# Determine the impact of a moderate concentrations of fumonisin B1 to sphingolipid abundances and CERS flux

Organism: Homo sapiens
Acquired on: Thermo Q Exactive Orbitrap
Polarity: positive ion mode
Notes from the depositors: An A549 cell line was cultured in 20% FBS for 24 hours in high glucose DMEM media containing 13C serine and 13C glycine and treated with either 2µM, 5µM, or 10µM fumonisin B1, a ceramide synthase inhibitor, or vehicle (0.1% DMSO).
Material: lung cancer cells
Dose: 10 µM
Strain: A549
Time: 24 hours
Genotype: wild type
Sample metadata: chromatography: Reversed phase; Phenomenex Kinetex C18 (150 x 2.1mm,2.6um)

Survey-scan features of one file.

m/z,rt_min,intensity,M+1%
884.566,10.41,4.1e5,60
664.492,10.41,1.3e5,-
684.497,10.42,1.7e5,38
874.276,10.43,1.2e6,34
781.471,10.43,1.9e5,-
530.377,10.43,1.8e5,-
750.565,10.44,7.5e5,48
759.489,10.44,5.7e5,38
492.328,10.44,3.2e5,-
819.516,10.44,1.3e5,-
896.258,10.44,1.3e5,-
924.559,10.44,1.3e5,-
512.468,10.44,1.3e5,-
772.547,10.44,1.2e5,-
791.309,10.45,6.9e5,-
902.577,10.45,4.6e5,62
735.501,10.46,3.1e5,71
680.523,10.46,2.1e5,47
739.514,10.46,1.9e5,-
857.516,10.47,1.7e6,51
835.534,10.47,9.8e5,55
879.498,10.47,5.3e5,47
636.497,10.47,3.5e5,42
888.577,10.47,3.1e5,65
433.332,10.47,2.9e5,-
719.430,10.47,1.9e5,69
850.252,10.48,9.4e5,82
1415.872,10.48,6.7e5,72
730.421,10.48,1.3e5,-
843.516,10.48,1.4e6,46
803.523,10.48,1.1e6,47
821.534,10.48,8.0e5,56
1410.917,10.48,5.9e5,62
1393.890,10.48,5.8e5,64
865.498,10.48,3.5e5,-
327.253,10.48,1.4e5,-
839.564,10.49,7.9e5,-
488.395,10.49,2.7e5,-
445.368,10.49,2.7e5,-
710.512,10.49,2.6e5,-
